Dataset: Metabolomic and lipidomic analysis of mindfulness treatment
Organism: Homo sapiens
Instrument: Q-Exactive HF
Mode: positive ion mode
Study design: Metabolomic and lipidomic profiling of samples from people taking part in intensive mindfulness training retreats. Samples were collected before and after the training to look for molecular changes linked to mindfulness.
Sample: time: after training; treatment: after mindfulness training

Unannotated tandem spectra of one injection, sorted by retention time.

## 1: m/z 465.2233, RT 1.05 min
{"mz_array": [83.050, 133.065, 184.073, 206.964, 233.117, 405.166, 465.224], "intensity_array": [8, 22, 5, 4, 7, 60, 100]}

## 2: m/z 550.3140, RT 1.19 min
{"mz_array": [119.085, 133.064, 135.080, 237.163, 309.133, 533.286], "intensity_array": [100, 13, 7, 13, 5, 6]}

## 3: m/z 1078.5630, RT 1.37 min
{"mz_array": [119.085, 133.064, 263.127, 397.199, 531.273], "intensity_array": [100, 15, 7, 5, 42]}

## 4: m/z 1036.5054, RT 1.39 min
{"mz_array": [119.085, 133.065, 263.127, 397.200, 531.273], "intensity_array": [100, 16, 8, 5, 41]}

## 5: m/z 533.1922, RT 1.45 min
{"mz_array": [105.070, 119.086, 120.089, 133.065, 133.101, 161.096, 175.111, 231.174, 382.182, 533.195], "intensity_array": [4, 27, 6, 6, 4, 73, 25, 66, 100, 5]}

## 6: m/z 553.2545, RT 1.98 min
{"mz_array": [65.932, 85.088, 119.085, 133.064, 200.783, 419.179, 553.255], "intensity_array": [3, 4, 27, 19, 4, 7, 100]}

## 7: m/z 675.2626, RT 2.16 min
{"mz_array": [184.073, 206.838, 407.141, 675.263], "intensity_array": [14, 7, 51, 100]}

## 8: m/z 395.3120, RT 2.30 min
{"mz_array": [50.050, 66.897, 207.152, 230.060, 395.312], "intensity_array": [2, 2, 12, 2, 100]}

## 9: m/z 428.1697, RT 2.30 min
{"mz_array": [78.939, 85.029, 161.096, 167.034, 175.112, 207.150, 231.174, 261.185, 310.800, 324.325, 325.329, 428.175], "intensity_array": [5, 32, 53, 8, 18, 32, 100, 50, 4, 23, 87, 6]}

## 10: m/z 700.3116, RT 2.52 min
{"mz_array": [86.097, 184.073, 219.174, 517.380, 659.286], "intensity_array": [10, 38, 6, 5, 100]}

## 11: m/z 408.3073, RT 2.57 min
{"mz_array": [81.019, 94.027, 108.042, 122.058, 136.073, 150.088, 164.104, 178.120, 192.136, 206.151, 220.166, 221.174, 236.161, 250.177, 266.173, 362.303], "intensity_array": [82, 38, 11, 4, 11, 14, 14, 25, 12, 19, 5, 42, 37, 100, 28, 6]}

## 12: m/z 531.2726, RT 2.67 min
{"mz_array": [119.086, 133.065], "intensity_array": [100, 12]}

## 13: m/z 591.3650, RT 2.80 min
{"mz_array": [89.060, 157.180, 184.073, 206.946, 491.885, 523.690, 591.364], "intensity_array": [2, 2, 13, 13, 2, 2, 100]}

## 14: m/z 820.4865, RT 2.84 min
{"mz_array": [219.174, 255.135, 384.152, 602.319, 820.486], "intensity_array": [35, 5, 100, 15, 52]}

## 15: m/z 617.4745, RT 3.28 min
{"mz_array": [111.117, 184.073, 206.938, 244.996, 266.871, 607.647, 617.474], "intensity_array": [1, 10, 11, 2, 2, 1, 100]}

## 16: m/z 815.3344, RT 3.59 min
{"mz_array": [116.968, 163.111, 195.036, 219.173], "intensity_array": [54, 6, 100, 18]}

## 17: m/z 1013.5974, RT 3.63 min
{"mz_array": [207.134, 393.296, 643.291], "intensity_array": [11, 100, 62]}

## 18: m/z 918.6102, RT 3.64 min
{"mz_array": [147.116, 223.050, 298.310, 433.153, 509.181, 621.309], "intensity_array": [8, 13, 99, 10, 8, 100]}

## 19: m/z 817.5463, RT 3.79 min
{"mz_array": [60.079, 110.038, 163.112, 195.035, 208.793, 219.173, 496.456, 632.326], "intensity_array": [4, 5, 38, 8, 22, 100, 5, 7]}

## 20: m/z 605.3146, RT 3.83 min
{"mz_array": [57.071, 67.055, 85.065, 153.921, 161.096, 207.054, 213.066, 225.066, 251.120, 269.130, 279.114, 333.104, 335.176, 337.191, 385.032, 399.147, 535.787, 605.314], "intensity_array": [4, 4, 18, 4, 25, 4, 26, 24, 5, 30, 15, 5, 6, 5, 4, 25, 3, 100]}

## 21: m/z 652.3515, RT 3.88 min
{"mz_array": [57.070, 115.998, 147.116, 223.051, 237.002, 271.201, 279.115, 314.953, 433.153, 453.125, 509.184, 621.308], "intensity_array": [11, 6, 11, 28, 6, 7, 21, 6, 8, 7, 12, 100]}

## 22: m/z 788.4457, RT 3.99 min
{"mz_array": [107.085, 184.073, 464.069, 676.314, 788.444], "intensity_array": [4, 6, 4, 17, 100]}

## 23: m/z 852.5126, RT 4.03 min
{"mz_array": [152.005, 162.185, 203.143, 219.174, 233.804, 241.156, 248.164, 356.153, 384.148, 644.529, 743.723, 743.875, 852.509], "intensity_array": [6, 6, 7, 100, 5, 7, 9, 7, 11, 6, 6, 7, 85]}

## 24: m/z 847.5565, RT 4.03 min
{"mz_array": [97.065, 184.074, 203.143, 205.158, 219.174, 334.174, 552.341], "intensity_array": [17, 7, 4, 16, 100, 10, 18]}

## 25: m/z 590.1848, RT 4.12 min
{"mz_array": [57.002, 299.025, 302.759, 347.001, 423.369, 463.049, 479.081, 481.057, 497.089, 520.107], "intensity_array": [6, 24, 6, 6, 7, 29, 47, 10, 32, 100]}

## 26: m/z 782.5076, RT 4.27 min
{"mz_array": [184.073, 203.142, 208.219, 217.158, 219.174, 260.163, 303.169, 346.175, 564.339, 782.504], "intensity_array": [10, 10, 8, 15, 100, 46, 9, 18, 12, 10]}

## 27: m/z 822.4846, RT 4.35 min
{"mz_array": [152.007, 164.006, 203.143, 219.174, 241.155, 245.152, 282.146, 325.152, 368.157, 370.175, 386.167, 586.325, 822.490], "intensity_array": [5, 15, 10, 70, 6, 3, 7, 14, 20, 4, 7, 8, 100]}

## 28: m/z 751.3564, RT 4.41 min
{"mz_array": [57.071, 161.096, 175.111, 231.174, 305.854, 337.216, 357.758, 382.183, 383.780, 449.340, 466.022, 470.214, 488.220, 582.339, 600.347], "intensity_array": [17, 30, 9, 18, 4, 4, 4, 24, 4, 52, 5, 27, 7, 100, 9]}

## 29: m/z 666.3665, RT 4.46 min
{"mz_array": [57.070, 147.116, 207.004, 223.051, 271.204, 279.112, 379.119, 433.149, 453.121, 509.180, 621.307, 666.361], "intensity_array": [9, 7, 19, 20, 4, 18, 4, 6, 7, 18, 100, 24]}

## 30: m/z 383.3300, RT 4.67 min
{"mz_array": [57.186, 57.529, 62.767, 63.391, 69.310, 81.070, 148.946, 207.554, 383.328], "intensity_array": [5, 5, 5, 6, 4, 22, 7, 26, 100]}

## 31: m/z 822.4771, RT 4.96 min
{"mz_array": [64.962, 86.097, 121.892, 125.001, 184.073, 219.174, 330.149, 386.168, 463.478, 822.480], "intensity_array": [5, 7, 6, 5, 54, 29, 5, 7, 5, 100]}

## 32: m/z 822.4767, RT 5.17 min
{"mz_array": [152.006, 184.073, 203.143, 206.857, 219.174, 219.198, 386.168, 604.336, 822.487], "intensity_array": [3, 10, 8, 10, 64, 3, 29, 3, 100]}

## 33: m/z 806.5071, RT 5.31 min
{"mz_array": [152.006, 184.073, 203.143, 219.174, 241.155, 370.173, 462.505, 506.783, 588.340, 806.503], "intensity_array": [57, 6, 8, 100, 26, 47, 4, 4, 7, 81]}

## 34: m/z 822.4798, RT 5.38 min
{"mz_array": [65.982, 81.994, 184.073, 206.847, 214.009, 342.261, 540.753, 822.482], "intensity_array": [4, 4, 33, 19, 4, 4, 5, 100]}

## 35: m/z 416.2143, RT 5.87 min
{"mz_array": [119.086, 120.089, 206.451], "intensity_array": [100, 61, 27]}

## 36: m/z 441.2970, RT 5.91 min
{"mz_array": [61.812, 65.102, 119.085, 145.537, 152.602, 169.284, 207.048, 242.673, 441.295], "intensity_array": [5, 5, 11, 6, 5, 5, 38, 5, 100]}

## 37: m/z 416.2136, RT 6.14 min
{"mz_array": [119.085, 120.089, 207.242, 255.734], "intensity_array": [100, 69, 21, 4]}

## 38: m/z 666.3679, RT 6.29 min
{"mz_array": [52.983, 53.011, 57.071, 68.082, 111.868, 147.117, 200.888, 207.090, 215.140, 223.051, 279.116, 433.152, 444.269, 453.126, 509.188, 621.310, 666.366], "intensity_array": [5, 6, 7, 5, 6, 7, 6, 35, 6, 24, 7, 7, 5, 5, 7, 100, 10]}

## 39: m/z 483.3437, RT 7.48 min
{"mz_array": [56.086, 89.060, 131.111, 206.767, 365.299, 483.344], "intensity_array": [5, 7, 5, 15, 8, 100]}

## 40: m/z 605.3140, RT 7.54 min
{"mz_array": [75.000, 117.010, 206.849, 575.303, 605.311], "intensity_array": [10, 100, 22, 15, 27]}

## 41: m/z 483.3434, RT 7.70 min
{"mz_array": [78.923, 144.993, 155.800, 207.034, 207.057, 483.343], "intensity_array": [5, 6, 6, 26, 10, 100]}

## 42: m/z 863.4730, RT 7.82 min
{"mz_array": [62.620, 79.303, 103.775, 142.492, 153.245, 165.031, 188.763, 208.023, 863.473], "intensity_array": [5, 5, 5, 5, 5, 22, 5, 23, 100]}

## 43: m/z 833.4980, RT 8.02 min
{"mz_array": [86.097, 125.000, 146.981, 184.073, 185.076, 186.077, 514.458, 638.449, 697.523], "intensity_array": [46, 11, 22, 100, 33, 17, 65, 23, 80]}

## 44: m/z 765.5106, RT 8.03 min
{"mz_array": [86.097, 146.981, 184.073, 514.458, 638.452, 697.524], "intensity_array": [39, 32, 5, 94, 27, 100]}

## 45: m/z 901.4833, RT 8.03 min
{"mz_array": [65.048, 82.076, 86.096, 146.981, 514.456, 638.450, 697.525], "intensity_array": [6, 5, 25, 25, 70, 43, 100]}

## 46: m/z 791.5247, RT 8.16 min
{"mz_array": [86.097, 146.982, 184.073, 242.905, 540.473, 664.464, 723.539], "intensity_array": [53, 43, 53, 5, 100, 26, 87]}

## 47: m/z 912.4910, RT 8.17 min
{"mz_array": [81.070, 86.097, 146.981, 593.455, 776.369, 776.518], "intensity_array": [5, 33, 44, 48, 4, 100]}

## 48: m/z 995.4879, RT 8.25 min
{"mz_array": [86.097, 146.982, 242.114, 530.671, 540.474, 664.463, 667.327, 723.540], "intensity_array": [12, 10, 5, 7, 49, 20, 6, 100]}

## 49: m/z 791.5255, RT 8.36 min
{"mz_array": [86.097, 146.981, 184.073, 500.476, 540.474, 664.468, 723.539], "intensity_array": [47, 38, 34, 6, 100, 18, 94]}

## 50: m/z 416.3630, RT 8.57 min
{"mz_array": [119.086, 120.089, 150.067, 151.075, 164.082, 191.106, 416.363], "intensity_array": [33, 18, 20, 65, 3, 20, 100]}

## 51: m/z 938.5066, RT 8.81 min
{"mz_array": [71.074, 86.097, 91.054, 95.086, 146.981, 313.272, 597.483, 619.468, 743.459, 802.533], "intensity_array": [4, 30, 5, 5, 49, 5, 4, 52, 11, 100]}

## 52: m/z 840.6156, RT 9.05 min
{"mz_array": [60.081, 86.097, 125.000, 184.073, 782.572], "intensity_array": [4, 25, 5, 100, 16]}

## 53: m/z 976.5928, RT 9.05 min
{"mz_array": [86.097, 124.999, 184.073, 782.567], "intensity_array": [16, 9, 100, 33]}

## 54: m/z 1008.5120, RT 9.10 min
{"mz_array": [86.097, 146.981, 186.220, 414.212, 545.864, 621.480, 690.989, 745.469, 804.549], "intensity_array": [22, 51, 5, 5, 5, 29, 7, 9, 100]}

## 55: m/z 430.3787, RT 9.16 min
{"mz_array": [136.088, 164.083, 165.091, 205.122, 430.379], "intensity_array": [7, 36, 87, 7, 100]}

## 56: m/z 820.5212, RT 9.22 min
{"mz_array": [86.097, 125.000, 162.955, 184.073, 277.899, 366.855, 761.443, 820.519], "intensity_array": [65, 7, 36, 100, 6, 8, 37, 79]}

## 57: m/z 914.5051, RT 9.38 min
{"mz_array": [86.097, 146.981, 573.482, 595.469, 719.459, 778.534], "intensity_array": [31, 65, 13, 33, 10, 100]}

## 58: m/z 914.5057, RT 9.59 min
{"mz_array": [86.097, 93.070, 95.086, 146.981, 207.103, 207.127, 573.488, 595.469, 646.488, 719.456, 778.534, 829.551], "intensity_array": [40, 4, 5, 74, 7, 14, 12, 53, 12, 15, 100, 4]}

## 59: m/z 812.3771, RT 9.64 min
{"mz_array": [71.073, 86.097, 87.100, 125.000, 146.982, 184.073, 185.077, 186.077, 187.081, 232.916, 343.775, 469.362, 521.740, 530.007, 545.672], "intensity_array": [6, 31, 7, 19, 9, 100, 36, 40, 7, 5, 5, 5, 5, 6, 5]}

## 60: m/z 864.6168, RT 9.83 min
{"mz_array": [86.097, 125.000, 184.073, 806.561], "intensity_array": [23, 12, 100, 17]}
